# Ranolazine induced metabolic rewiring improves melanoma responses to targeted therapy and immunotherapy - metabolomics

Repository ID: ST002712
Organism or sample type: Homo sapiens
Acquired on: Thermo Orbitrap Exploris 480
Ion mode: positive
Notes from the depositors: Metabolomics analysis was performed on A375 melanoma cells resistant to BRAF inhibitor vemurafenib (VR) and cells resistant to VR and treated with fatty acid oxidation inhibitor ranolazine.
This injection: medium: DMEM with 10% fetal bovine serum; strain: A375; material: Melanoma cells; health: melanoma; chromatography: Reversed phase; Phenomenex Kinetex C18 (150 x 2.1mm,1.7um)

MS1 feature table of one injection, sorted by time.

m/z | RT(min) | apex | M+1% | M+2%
183.078 | 1.96 | 8.0e5 | - | -
112.528 | 1.96 | 2.8e5 | - | -
687.216 | 1.96 | 1.9e5 | - | -
129.127 | 1.96 | 1.8e5 | - | -
110.519 | 1.96 | 1.4e5 | - | -
227.410 | 1.96 | 1.3e5 | - | -
237.149 | 1.96 | 9.7e4 | - | -
268.063 | 1.96 | 8.6e4 | - | -
153.127 | 1.96 | 8.1e4 | - | -
149.060 | 1.96 | 7.6e4 | - | -
287.185 | 1.96 | 7.1e4 | - | -
508.340 | 1.96 | 5.3e4 | - | -
353.194 | 1.96 | 5.0e4 | - | -
129.091 | 1.96 | 4.8e4 | - | -
197.117 | 1.97 | 8.9e4 | - | -
225.149 | 1.97 | 8.1e4 | - | -
110.022 | 1.97 | 7.5e4 | - | -
335.106 | 1.97 | 5.5e5 | 17 | -
216.196 | 1.97 | 2.9e5 | - | -
480.345 | 1.97 | 2.7e5 | - | -
160.043 | 1.97 | 2.7e5 | - | -
471.142 | 1.97 | 1.4e5 | - | -
438.298 | 1.97 | 1.3e5 | - | -
320.259 | 1.97 | 1.3e5 | - | -
152.995 | 1.97 | 8.0e4 | - | -
241.180 | 1.97 | 7.9e4 | - | -
213.185 | 1.97 | 7.0e4 | - | -
69.070 | 1.97 | 6.2e4 | - | -
329.280 | 1.98 | 7.0e5 | 19 | -
450.212 | 1.98 | 6.7e5 | 25 | -
290.269 | 1.98 | 5.6e5 | 17 | -
200.164 | 1.98 | 5.3e5 | - | -
301.285 | 1.98 | 5.2e5 | 27 | -
316.285 | 1.98 | 3.6e5 | - | -
433.186 | 1.98 | 3.1e5 | - | -
528.309 | 1.98 | 1.7e5 | - | -
176.071 | 1.98 | 1.7e5 | - | -
415.233 | 1.98 | 1.3e5 | - | -
222.146 | 1.98 | 1.1e5 | - | -
526.314 | 1.98 | 1.1e5 | - | -
239.113 | 1.98 | 1.1e5 | - | -
258.206 | 1.98 | 8.9e4 | - | -
450.270 | 1.98 | 8.8e4 | - | -
112.519 | 1.98 | 8.5e4 | - | -
345.154 | 1.98 | 6.9e4 | - | -
123.117 | 1.98 | 6.5e4 | - | -
173.128 | 1.98 | 5.7e4 | - | -
796.581 | 1.98 | 5.3e4 | - | -
90.008 | 1.98 | 2.8e5 | - | -
389.251 | 1.98 | 1.6e5 | - | -
318.191 | 1.98 | 1.5e5 | - | -
367.269 | 1.98 | 1.5e5 | - | -
77.999 | 1.98 | 1.4e5 | - | -
384.296 | 1.98 | 1.4e5 | - | -
408.324 | 1.98 | 1.2e5 | - | -
250.619 | 1.98 | 1.1e5 | - | -
207.124 | 1.98 | 9.1e4 | - | -
171.102 | 1.98 | 8.9e4 | - | -
415.763 | 1.98 | 8.4e4 | - | -
203.091 | 1.98 | 7.1e4 | - | -
285.170 | 1.98 | 6.6e4 | - | -
430.748 | 1.98 | 5.7e4 | - | -
270.243 | 1.98 | 4.8e4 | - | -
186.222 | 1.98 | 7.9e5 | - | -
266.173 | 1.98 | 4.4e5 | - | -
414.333 | 1.98 | 3.5e5 | 34 | -
614.405 | 1.98 | 2.3e5 | - | -
367.173 | 1.98 | 2.3e5 | - | -
126.972 | 1.98 | 1.2e5 | - | -
408.759 | 1.98 | 1.1e5 | - | -
198.185 | 1.98 | 8.2e4 | - | -
105.520 | 1.98 | 7.0e4 | - | -
172.152 | 1.98 | 6.0e4 | - | -
224.988 | 1.98 | 5.1e4 | - | -
407.756 | 1.99 | 6.7e5 | 55 | -
362.217 | 1.99 | 2.2e5 | - | -
369.264 | 1.99 | 2.1e5 | 24 | -
99.014 | 1.99 | 2.1e5 | - | -
110.520 | 1.99 | 2.0e5 | - | -
443.241 | 1.99 | 1.7e5 | - | -
526.293 | 1.99 | 1.4e5 | - | -
199.180 | 1.99 | 1.3e5 | - | -
209.154 | 1.99 | 1.1e5 | - | -
229.144 | 1.99 | 9.7e4 | - | -
503.296 | 1.99 | 7.8e4 | - | -
180.990 | 1.99 | 7.7e4 | - | -
374.217 | 1.99 | 7.6e4 | - | -
135.081 | 1.99 | 7.4e4 | - | -
152.016 | 1.99 | 7.3e4 | - | -
351.283 | 1.99 | 7.1e4 | - | -
378.242 | 1.99 | 6.7e4 | - | -
422.311 | 1.99 | 8.1e5 | 20 | -
254.248 | 1.99 | 2.9e5 | - | -
151.112 | 1.99 | 2.9e5 | - | -
334.295 | 1.99 | 2.7e5 | - | -
415.261 | 1.99 | 1.8e5 | - | -
116.524 | 1.99 | 1.7e5 | - | -
335.222 | 1.99 | 1.6e5 | - | -
297.167 | 1.99 | 1.4e5 | - | -
181.122 | 1.99 | 1.3e5 | - | -
131.974 | 1.99 | 1.1e5 | - | -
327.180 | 1.99 | 1.1e5 | - | -
785.589 | 1.99 | 9.3e4 | - | -
163.991 | 1.99 | 8.7e4 | - | -
767.542 | 1.99 | 8.7e4 | - | -
149.988 | 1.99 | 8.5e4 | - | -
738.543 | 1.99 | 7.8e4 | - | -
805.558 | 1.99 | 7.7e4 | - | -
706.529 | 1.99 | 7.2e4 | - | -
740.522 | 1.99 | 7.0e4 | - | -
838.630 | 1.99 | 6.6e4 | - | -
414.764 | 1.99 | 6.4e4 | - | -
342.780 | 1.99 | 6.2e4 | - | -
361.274 | 1.99 | 5.0e4 | - | -
110.522 | 2.00 | 8.5e5 | - | -
85.076 | 2.00 | 7.3e5 | - | -
171.149 | 2.00 | 4.7e5 | - | -
420.764 | 2.00 | 2.5e5 | 51 | -
119.014 | 2.00 | 2.1e5 | - | -
140.082 | 2.00 | 1.2e5 | - | -
87.081 | 2.00 | 1.1e5 | - | -
257.175 | 2.00 | 9.0e4 | - | -
115.050 | 2.00 | 8.9e4 | - | -
405.740 | 2.00 | 8.1e4 | - | -
111.968 | 2.00 | 8.1e4 | - | -
790.559 | 2.00 | 7.2e4 | - | -
336.278 | 2.00 | 7.1e4 | - | -
759.573 | 2.00 | 6.4e4 | - | -
183.988 | 2.00 | 6.0e4 | - | -
788.546 | 2.00 | 5.9e4 | - | -
283.190 | 2.00 | 5.8e4 | - | -
774.542 | 2.00 | 4.1e4 | - | -
269.102 | 2.00 | 1.6e5 | - | -
167.999 | 2.00 | 1.4e5 | - | -
255.159 | 2.00 | 1.1e5 | - | -
293.196 | 2.00 | 1.0e5 | - | -
834.598 | 2.00 | 6.2e4 | - | -
207.138 | 2.00 | 5.4e4 | - | -
90.008 | 2.01 | 2.9e5 | - | -
288.290 | 2.01 | 2.4e5 | - | -
375.144 | 2.01 | 1.4e5 | - | -
315.178 | 2.01 | 1.1e5 | - | -
199.132 | 2.01 | 8.9e4 | - | -
749.531 | 2.01 | 7.8e4 | - | -
726.506 | 2.01 | 6.3e4 | - | -
329.270 | 2.01 | 1.4e5 | - | -
200.237 | 2.01 | 1.3e5 | - | -
298.274 | 2.02 | 3.1e5 | - | -
195.043 | 2.02 | 2.2e5 | - | -
280.263 | 2.02 | 2.0e5 | - | -
227.201 | 2.02 | 1.2e5 | - | -
387.110 | 2.02 | 7.7e5 | 36 | -
420.201 | 2.02 | 6.2e5 | - | -
333.088 | 2.02 | 5.5e5 | - | -
417.202 | 2.02 | 4.6e5 | - | -
720.554 | 2.02 | 3.9e5 | 39 | -
766.900 | 2.02 | 3.9e5 | - | -
105.033 | 2.02 | 3.8e5 | - | -
731.607 | 2.02 | 3.4e5 | - | -
445.234 | 2.02 | 3.2e5 | - | -
945.971 | 2.02 | 3.1e5 | - | -
461.228 | 2.02 | 3.1e5 | - | -
217.086 | 2.02 | 3.0e5 | - | -
752.891 | 2.02 | 2.8e5 | - | -
105.034 | 2.02 | 2.3e5 | - | -
101.071 | 2.02 | 2.3e5 | - | -
392.170 | 2.02 | 2.0e5 | - | -
458.254 | 2.02 | 1.9e5 | - | -
175.075 | 2.02 | 1.7e5 | - | -
207.539 | 2.02 | 1.6e5 | - | -
807.187 | 2.02 | 1.3e5 | - | -
718.575 | 2.02 | 7.8e5 | 42 | -
355.118 | 2.02 | 7.4e5 | - | -
522.356 | 2.02 | 7.3e5 | 37 | -
390.191 | 2.02 | 7.3e5 | - | -
89.788 | 2.02 | 6.9e5 | - | -
743.753 | 2.02 | 6.7e5 | - | -
81.703 | 2.02 | 6.3e5 | - | -
94.044 | 2.02 | 6.2e5 | - | -
564.181 | 2.02 | 5.9e5 | 67 | -
464.207 | 2.02 | 5.7e5 | - | -
127.039 | 2.02 | 5.4e5 | - | -
107.048 | 2.02 | 5.3e5 | - | -
923.320 | 2.02 | 5.1e5 | 100 | -
188.092 | 2.02 | 4.8e5 | - | -
145.050 | 2.02 | 4.5e5 | - | -
763.594 | 2.02 | 4.3e5 | - | -
82.253 | 2.02 | 3.9e5 | - | -
85.029 | 2.02 | 3.8e5 | - | -
748.585 | 2.02 | 3.6e5 | 28 | -
95.283 | 2.02 | 3.5e5 | - | -
145.065 | 2.02 | 3.4e5 | - | -
446.217 | 2.02 | 3.3e5 | - | -
83.049 | 2.02 | 3.3e5 | - | -
87.044 | 2.02 | 3.3e5 | - | -
422.157 | 2.02 | 3.3e5 | - | -
385.111 | 2.02 | 3.2e5 | 50 | -
473.228 | 2.02 | 3.2e5 | - | -
339.123 | 2.02 | 3.2e5 | - | -
111.796 | 2.02 | 2.9e5 | - | -
268.578 | 2.02 | 2.7e5 | - | -
82.695 | 2.02 | 2.6e5 | - | -
419.181 | 2.02 | 2.6e5 | - | -
249.566 | 2.02 | 2.3e5 | - | -
82.751 | 2.02 | 2.2e5 | - | -
97.029 | 2.02 | 2.2e5 | - | -
258.206 | 2.02 | 1.9e5 | - | -
99.044 | 2.02 | 1.8e5 | - | -
296.258 | 2.02 | 1.8e5 | - | -
219.102 | 2.02 | 1.5e5 | - | -
103.039 | 2.02 | 1.3e5 | - | -
494.361 | 2.02 | 1.3e5 | - | -
197.154 | 2.02 | 1.2e5 | - | -
399.103 | 2.03 | 6.1e5 | 23 | -
765.898 | 2.03 | 6.0e5 | 59 | -
214.180 | 2.03 | 5.7e5 | - | -
236.556 | 2.03 | 4.6e5 | - | -
743.253 | 2.03 | 4.2e5 | - | -
495.098 | 2.03 | 3.2e5 | - | -
525.374 | 2.03 | 3.1e5 | - | -
771.210 | 2.03 | 3.0e5 | 38 | -
778.905 | 2.03 | 2.5e5 | 137 | -
804.554 | 2.03 | 2.4e5 | - | -
800.616 | 2.03 | 2.3e5 | 60 | -
656.416 | 2.03 | 2.2e5 | - | -
203.081 | 2.03 | 2.1e5 | - | -
755.542 | 2.03 | 2.0e5 | - | -
812.214 | 2.03 | 1.9e5 | - | -
728.523 | 2.03 | 1.7e5 | - | -
840.466 | 2.03 | 1.6e5 | - | -
798.601 | 2.03 | 1.6e5 | - | -
127.087 | 2.03 | 1.4e5 | - | -
153.127 | 2.03 | 1.4e5 | - | -
80.037 | 2.03 | 1.1e5 | - | -
820.622 | 2.03 | 2.2e5 | - | -
944.969 | 2.03 | 2.1e5 | 139 | -
813.620 | 2.03 | 1.9e5 | - | -
544.339 | 2.03 | 1.5e5 | - | -
209.154 | 2.03 | 1.1e5 | - | -
677.550 | 2.03 | 1.1e5 | - | -
810.601 | 2.04 | 7.2e5 | - | -
807.573 | 2.04 | 6.5e5 | - | -
207.038 | 2.04 | 6.2e5 | - | -
781.558 | 2.04 | 4.7e5 | - | -
397.324 | 2.04 | 3.5e5 | - | -
186.131 | 2.04 | 3.3e5 | - | -
249.064 | 2.04 | 3.2e5 | - | -
228.551 | 2.04 | 2.7e5 | - | -
837.620 | 2.04 | 2.4e5 | - | -
333.589 | 2.04 | 2.4e5 | - | -
746.604 | 2.04 | 2.0e5 | - | -
454.071 | 2.04 | 1.9e5 | - | -
183.988 | 2.04 | 1.1e5 | - | -
752.522 | 2.04 | 1.1e5 | - | -
247.066 | 2.04 | 1.0e5 | - | -
601.336 | 2.04 | 8.3e4 | - | -
788.607 | 2.04 | 8.0e5 | 21 | -
87.092 | 2.04 | 3.5e5 | - | -
175.090 | 2.04 | 1.4e5 | - | -
599.835 | 2.04 | 1.2e5 | 89 | -
84.510 | 2.05 | 8.5e5 | - | -
657.252 | 2.05 | 7.8e5 | - | -
157.049 | 2.05 | 7.4e5 | - | -
203.091 | 2.05 | 7.3e5 | - | -
744.590 | 2.05 | 6.9e5 | - | -
731.542 | 2.05 | 6.1e5 | 25 | -
294.155 | 2.05 | 4.6e5 | 21 | -
387.274 | 2.05 | 4.5e5 | 30 | -
678.507 | 2.05 | 4.4e5 | 44 | -
459.074 | 2.05 | 3.8e5 | - | -
174.530 | 2.05 | 3.6e5 | - | -
482.324 | 2.05 | 3.4e5 | - | -
213.142 | 2.05 | 2.9e5 | - | -
745.558 | 2.05 | 2.9e5 | - | -
778.537 | 2.05 | 2.7e5 | - | -
809.587 | 2.05 | 2.4e5 | - | -
743.309 | 2.05 | 2.2e5 | - | -
195.138 | 2.05 | 2.1e5 | - | -
526.293 | 2.05 | 1.9e5 | - | -
758.565 | 2.05 | 1.8e5 | - | -
214.253 | 2.05 | 1.8e5 | - | -
322.186 | 2.05 | 1.7e5 | - | -
834.598 | 2.05 | 1.6e5 | - | -
732.610 | 2.05 | 1.5e5 | - | -
749.589 | 2.05 | 1.5e5 | - | -
732.591 | 2.05 | 1.5e5 | - | -
315.084 | 2.05 | 1.3e5 | - | -
231.086 | 2.05 | 1.3e5 | - | -
242.248 | 2.05 | 9.7e4 | - | -
730.574 | 2.05 | 7.9e4 | - | -
130.533 | 2.05 | 5.5e5 | - | -
689.559 | 2.05 | 4.6e5 | 50 | -
434.339 | 2.05 | 3.4e5 | 35 | -
719.542 | 2.05 | 3.2e5 | - | -
792.554 | 2.05 | 2.9e5 | 50 | -
748.528 | 2.05 | 2.9e5 | - | -
795.609 | 2.05 | 2.8e5 | - | -
158.096 | 2.05 | 2.4e5 | - | -
692.559 | 2.05 | 2.2e5 | - | -
340.231 | 2.05 | 1.8e5 | - | -
203.086 | 2.05 | 1.6e5 | - | -
89.008 | 2.05 | 1.5e5 | - | -
113.017 | 2.05 | 1.4e5 | - | -
297.242 | 2.05 | 1.3e5 | - | -
738.544 | 2.05 | 1.1e5 | - | -
821.625 | 2.05 | 1.0e5 | - | -
180.096 | 2.05 | 9.5e4 | - | -
75.055 | 2.05 | 8.1e4 | - | -
586.827 | 2.06 | 3.1e5 | 49 | -
318.300 | 2.06 | 2.5e5 | - | -
77.999 | 2.06 | 1.1e5 | - | -
770.561 | 2.06 | 1.0e5 | - | -
84.044 | 2.06 | 7.4e4 | - | -
141.091 | 2.06 | 7.2e4 | - | -
676.547 | 2.06 | 3.6e5 | - | -
768.590 | 2.06 | 3.4e5 | 70 | -
225.196 | 2.06 | 3.0e5 | - | -
97.514 | 2.06 | 2.3e5 | - | -
329.270 | 2.06 | 2.1e5 | - | -
99.014 | 2.06 | 2.0e5 | - | -
223.097 | 2.06 | 1.6e5 | - | -
271.190 | 2.06 | 1.4e5 | - | -
211.133 | 2.06 | 9.6e4 | - | -
181.159 | 2.06 | 8.0e4 | - | -
133.079 | 2.06 | 6.1e4 | - | -
113.071 | 2.07 | 8.3e5 | - | -
149.023 | 2.07 | 2.9e5 | - | -
115.050 | 2.07 | 2.3e5 | - | -
119.014 | 2.07 | 2.0e5 | - | -
136.022 | 2.07 | 1.6e5 | - | -
269.211 | 2.07 | 1.4e5 | - | -
405.740 | 2.07 | 9.0e4 | - | -
136.087 | 2.07 | 8.1e4 | - | -
110.009 | 2.07 | 8.0e4 | - | -
84.063 | 2.07 | 7.6e4 | - | -
797.625 | 2.07 | 5.7e4 | - | -
302.305 | 2.07 | 7.5e5 | 19 | -
528.259 | 2.07 | 1.2e5 | - | -
90.055 | 2.07 | 7.1e4 | - | -
108.023 | 2.07 | 4.9e4 | - | -
261.110 | 2.07 | 2.3e5 | - | -
99.014 | 2.07 | 2.1e5 | - | -
431.095 | 2.07 | 1.1e5 | - | -
152.995 | 2.07 | 1.0e5 | - | -
100.510 | 2.07 | 9.0e4 | - | -
123.055 | 2.07 | 6.5e4 | - | -
478.329 | 2.07 | 4.4e4 | - | -
88.509 | 2.08 | 2.8e5 | - | -
258.279 | 2.08 | 2.4e5 | - | -
195.993 | 2.08 | 2.0e5 | - | -
69.070 | 2.08 | 2.0e5 | - | -
346.332 | 2.08 | 1.3e5 | - | -
788.047 | 2.08 | 1.2e5 | - | -
524.335 | 2.08 | 1.1e5 | - | -
272.222 | 2.08 | 1.1e5 | - | -
239.128 | 2.08 | 1.0e5 | - | -
210.185 | 2.08 | 1.0e5 | - | -
415.763 | 2.08 | 8.5e4 | - | -
801.054 | 2.08 | 7.8e4 | - | -
178.991 | 2.08 | 6.2e4 | - | -
187.108 | 2.08 | 5.9e4 | - | -
109.023 | 2.08 | 6.7e5 | - | -
329.316 | 2.08 | 1.1e5 | - | -
805.557 | 2.08 | 9.4e4 | - | -
500.379 | 2.08 | 8.2e4 | - | -
371.316 | 2.08 | 6.3e4 | - | -
706.574 | 2.08 | 6.0e4 | - | -
281.211 | 2.08 | 5.9e4 | - | -
424.748 | 2.08 | 5.7e4 | - | -
413.253 | 2.08 | 5.3e4 | - | -
250.178 | 2.09 | 8.3e5 | 12 | -
211.169 | 2.09 | 2.8e5 | - | -
90.008 | 2.09 | 2.4e5 | - | -
193.159 | 2.09 | 2.2e5 | - | -
175.148 | 2.09 | 1.5e5 | - | -
273.091 | 2.09 | 1.2e5 | - | -
223.169 | 2.09 | 9.6e4 | - | -
111.968 | 2.09 | 7.2e4 | - | -
832.585 | 2.09 | 4.6e5 | 61 | -
191.164 | 2.09 | 4.5e5 | - | -
130.522 | 2.09 | 3.1e5 | - | -
404.170 | 2.09 | 2.1e5 | - | -
770.606 | 2.09 | 1.9e5 | 47 | -
415.261 | 2.09 | 1.8e5 | - | -
167.999 | 2.09 | 1.2e5 | - | -
159.969 | 2.09 | 9.3e4 | - | -
858.600 | 2.09 | 8.5e4 | - | -
132.102 | 2.09 | 8.2e4 | - | -
242.284 | 2.09 | 7.5e4 | - | -
407.258 | 2.09 | 6.5e4 | - | -
720.581 | 2.09 | 6.4e4 | - | -
831.573 | 2.09 | 5.5e4 | - | -
739.547 | 2.09 | 4.7e4 | - | -
744.555 | 2.10 | 6.2e5 | - | -
223.064 | 2.10 | 6.0e5 | - | -
718.539 | 2.10 | 5.1e5 | - | -
775.605 | 2.10 | 4.1e5 | 27 | -
724.528 | 2.10 | 3.9e5 | 52 | -
716.523 | 2.10 | 2.8e5 | 45 | -
342.278 | 2.10 | 2.6e5 | - | -
